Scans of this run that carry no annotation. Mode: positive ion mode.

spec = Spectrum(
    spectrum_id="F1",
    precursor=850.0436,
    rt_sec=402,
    mzs=np.array([244.128,296.150,299.945,339.178,347.931,359.955,431.946,439.982,453.245,472.869,472.951,524.958,635.932,655.892,675.756,731.229,802.124,807.990,808.986,809.979,847.965,850.045]),
    intensities=np.array([10.1,11.4,10.3,11.2,9.4,13.6,11.6,9.0,9.4,9.2,11.4,14.0,11.6,12.0,10.7,9.2,10.9,100.0,21.2,11.8,9.2,56.0])
)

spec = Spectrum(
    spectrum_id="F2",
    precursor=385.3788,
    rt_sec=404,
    mzs=np.array([103.876,148.029,249.217,278.193,324.326,324.388,325.328,326.333,327.238,367.297,380.986,385.377]),
    intensities=np.array([6.6,17.1,16.4,11.8,59.0,3.9,43.9,12.1,22.0,10.8,20.0,100.0])
)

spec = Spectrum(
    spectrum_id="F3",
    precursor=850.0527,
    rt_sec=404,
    mzs=np.array([158.911,254.977,291.939,297.945,308.764,337.978,342.906,421.012,461.990,478.809,501.166,543.971,563.943,655.983,694.011,776.862,801.766,807.801,807.998,808.987,810.004,850.050]),
    intensities=np.array([6.9,7.2,7.7,6.0,5.6,8.0,10.5,6.9,6.2,6.9,5.4,6.3,11.3,10.8,7.1,8.7,5.9,5.9,100.0,5.6,8.6,14.7])
)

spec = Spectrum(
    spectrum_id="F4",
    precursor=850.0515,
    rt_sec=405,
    mzs=np.array([164.956,236.940,245.937,248.919,254.975,272.938,298.244,319.916,339.007,343.230,346.988,472.907,539.138,543.966,544.000,643.179,676.974,778.309,807.975,808.016,808.990,850.046]),
    intensities=np.array([22.7,21.7,15.2,17.3,21.7,22.7,15.9,28.5,20.9,16.2,24.2,17.0,18.1,17.7,15.9,18.4,16.2,17.0,100.0,76.9,23.8,50.5])
)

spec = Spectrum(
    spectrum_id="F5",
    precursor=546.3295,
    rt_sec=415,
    mzs=np.array([243.075,244.081,263.043,264.061,265.083,319.121,321.221,375.083,375.134,375.170,376.177,413.298,426.235,431.165,431.220,486.699,487.296,488.263,488.309,489.308,505.270,509.271]),
    intensities=np.array([5.2,5.6,42.8,5.4,6.2,19.5,5.3,10.4,15.9,77.4,24.3,8.9,6.6,9.4,27.2,5.4,100.0,9.0,31.5,5.6,9.7,7.2])
)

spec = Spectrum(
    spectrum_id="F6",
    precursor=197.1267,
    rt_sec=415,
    mzs=np.array([154.968,169.114,169.134,197.125]),
    intensities=np.array([12.9,6.3,17.3,100.0])
)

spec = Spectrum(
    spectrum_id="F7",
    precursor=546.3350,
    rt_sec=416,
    mzs=np.array([97.061,142.946,195.092,263.043,266.212,318.964,319.105,322.254,375.168,375.216,376.180,377.174,425.278,431.229,466.266,487.242,487.303,488.297,489.270,491.374,505.306,522.248]),
    intensities=np.array([15.4,15.4,17.2,43.8,14.4,20.3,52.3,15.1,73.3,16.1,48.8,15.8,14.4,38.6,17.2,25.3,100.0,80.4,17.5,15.1,20.7,17.5])
)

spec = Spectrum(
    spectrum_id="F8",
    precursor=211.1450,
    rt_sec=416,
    mzs=np.array([111.077,183.150]),
    intensities=np.array([87.9,100.0])
)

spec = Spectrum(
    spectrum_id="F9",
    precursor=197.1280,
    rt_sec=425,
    mzs=np.array([98.059,137.071,164.841,197.125]),
    intensities=np.array([4.9,5.8,2.9,100.0])
)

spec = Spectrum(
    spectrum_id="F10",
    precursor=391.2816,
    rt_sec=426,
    mzs=np.array([149.018,163.142,225.044,254.165,267.316,313.283,346.316,350.852,391.283]),
    intensities=np.array([18.0,24.8,21.2,20.1,8.3,14.4,10.8,18.3,100.0])
)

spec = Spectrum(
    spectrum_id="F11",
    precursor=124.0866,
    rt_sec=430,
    mzs=np.array([106.069,124.087]),
    intensities=np.array([14.0,100.0])
)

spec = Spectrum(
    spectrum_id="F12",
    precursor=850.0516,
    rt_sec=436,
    mzs=np.array([225.938,227.920,254.972,274.059,318.985,328.964,353.277,360.936,428.191,429.951,442.016,472.038,516.149,563.917,566.991,675.976,695.947,782.309,807.956,808.001,809.009,850.047]),
    intensities=np.array([9.4,9.7,15.4,8.8,16.0,13.4,13.1,9.4,12.2,15.7,11.4,14.5,8.3,9.7,14.2,19.4,13.7,10.5,50.4,100.0,19.1,31.6])
)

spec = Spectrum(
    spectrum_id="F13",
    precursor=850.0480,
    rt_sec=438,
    mzs=np.array([227.899,227.922,297.930,308.844,319.936,338.926,345.061,345.241,359.953,360.930,388.992,432.229,501.011,525.142,543.947,586.973,675.968,676.018,805.901,808.003,808.975,850.059]),
    intensities=np.array([16.2,12.5,13.4,19.3,20.3,18.1,11.5,14.6,11.5,12.5,10.6,12.2,19.3,10.6,10.6,13.1,11.2,10.9,13.7,100.0,21.2,35.8])
)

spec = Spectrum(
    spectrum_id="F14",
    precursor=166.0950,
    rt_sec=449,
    mzs=np.array([107.009,109.075,124.066,166.095]),
    intensities=np.array([11.1,30.3,34.8,100.0])
)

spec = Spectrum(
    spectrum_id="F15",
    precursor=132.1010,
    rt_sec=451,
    mzs=np.array([86.095,87.099,132.099]),
    intensities=np.array([24.6,18.0,100.0])
)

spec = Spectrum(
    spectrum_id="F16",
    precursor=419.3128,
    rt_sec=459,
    mzs=np.array([164.924,220.114,222.859,229.128,239.238,358.318,378.251,382.321,417.210,419.310]),
    intensities=np.array([11.9,8.7,4.5,8.5,9.7,9.4,4.0,6.0,5.9,100.0])
)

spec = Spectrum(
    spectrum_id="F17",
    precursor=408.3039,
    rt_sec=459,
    mzs=np.array([108.992,178.119,222.166,236.163,248.163,250.172,351.192,363.312,365.109,406.315]),
    intensities=np.array([30.0,35.5,46.7,100.0,60.0,60.0,36.6,42.2,66.6,62.2])
)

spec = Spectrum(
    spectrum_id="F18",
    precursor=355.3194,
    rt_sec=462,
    mzs=np.array([89.045,97.891,227.186,267.219,309.315,313.289,320.303,321.026,331.305,332.293,349.301,353.247,353.281,355.323]),
    intensities=np.array([14.4,4.6,18.5,10.1,9.3,37.3,8.2,4.9,100.0,27.2,12.0,17.7,12.5,37.1])
)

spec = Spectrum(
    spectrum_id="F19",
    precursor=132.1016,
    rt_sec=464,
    mzs=np.array([86.099,86.179,132.104]),
    intensities=np.array([33.7,4.0,100.0])
)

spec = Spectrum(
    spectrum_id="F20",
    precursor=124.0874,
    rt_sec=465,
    mzs=np.array([96.166,124.087]),
    intensities=np.array([3.4,100.0])
)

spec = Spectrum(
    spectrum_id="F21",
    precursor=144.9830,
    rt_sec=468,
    mzs=np.array([121.964,131.964,144.980]),
    intensities=np.array([71.2,19.3,100.0])
)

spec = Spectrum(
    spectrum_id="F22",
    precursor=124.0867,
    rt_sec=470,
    mzs=np.array([123.082,123.964,124.058,124.087]),
    intensities=np.array([13.8,11.2,12.6,100.0])
)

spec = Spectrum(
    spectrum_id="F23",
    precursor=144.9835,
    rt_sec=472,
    mzs=np.array([121.967]),
    intensities=np.array([100.0])
)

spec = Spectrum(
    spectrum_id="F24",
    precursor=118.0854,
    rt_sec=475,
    mzs=np.array([104.021,118.087]),
    intensities=np.array([17.8,100.0])
)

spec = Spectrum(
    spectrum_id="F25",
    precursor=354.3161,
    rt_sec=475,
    mzs=np.array([131.080,236.022,241.122,252.075,254.100,297.171,313.303,331.300,333.295,334.098,336.721,350.299,354.312]),
    intensities=np.array([16.6,19.5,17.7,11.6,9.7,13.4,13.4,100.0,11.6,5.4,6.5,16.6,35.0])
)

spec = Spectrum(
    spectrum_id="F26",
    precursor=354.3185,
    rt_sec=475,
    mzs=np.array([95.014,99.077,125.131,147.083,153.058,167.144,177.015,193.135,267.267,285.256,307.258,313.292,317.308,319.296,331.306,332.316,349.231,349.286,349.322,350.391]),
    intensities=np.array([82.1,53.1,17.3,23.5,13.6,48.8,20.4,17.9,14.8,32.1,8.0,69.7,24.7,31.5,100.0,43.8,19.1,32.1,22.2,11.7])
)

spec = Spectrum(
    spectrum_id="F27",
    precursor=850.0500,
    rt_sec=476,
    mzs=np.array([278.816,305.151,348.796,355.164,377.324,391.949,440.002,445.004,478.698,484.144,503.933,514.797,536.137,563.969,583.955,621.645,637.771,655.973,675.982,807.608,808.001,809.009]),
    intensities=np.array([8.6,11.8,10.9,9.3,6.7,9.7,5.5,8.4,10.9,5.7,8.2,10.9,12.6,6.3,10.1,6.3,14.7,8.2,24.8,9.3,100.0,37.5])
)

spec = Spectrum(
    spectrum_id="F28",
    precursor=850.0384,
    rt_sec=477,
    mzs=np.array([196.867,198.857,230.929,242.843,250.904,258.960,261.964,347.177,364.801,380.982,414.804,442.692,451.940,451.969,496.203,563.355,568.972,623.732,807.941,808.012,808.974,809.008]),
    intensities=np.array([21.6,16.1,13.9,19.0,23.4,17.2,19.0,15.4,23.8,16.5,17.6,14.6,17.2,17.6,19.8,20.5,13.2,23.1,17.2,100.0,18.7,26.7])
)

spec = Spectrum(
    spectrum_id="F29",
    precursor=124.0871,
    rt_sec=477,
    mzs=np.array([83.066,124.087]),
    intensities=np.array([14.4,100.0])
)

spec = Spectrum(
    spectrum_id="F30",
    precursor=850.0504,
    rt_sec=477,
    mzs=np.array([101.094,221.991,228.912,242.855,245.938,299.932,302.872,317.940,320.911,332.134,332.191,384.740,454.754,502.655,583.972,675.866,676.001,680.043,807.921,807.991,808.983,847.125]),
    intensities=np.array([11.7,9.0,13.1,12.2,9.0,9.0,11.0,9.5,10.4,8.8,16.9,7.4,9.0,9.5,12.4,8.8,18.2,9.5,18.2,100.0,16.4,10.8])
)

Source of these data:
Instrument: maXis
Study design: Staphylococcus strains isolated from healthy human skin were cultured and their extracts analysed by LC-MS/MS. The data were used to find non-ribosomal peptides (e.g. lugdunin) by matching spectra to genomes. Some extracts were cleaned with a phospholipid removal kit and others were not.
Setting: healthy human skin isolate
Medium: Tryptic Soy Broth
Extract: methanol
Run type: medium control
Material: bacterial culture supernatant extract
Project: Staphylococcus healthy skin isolates
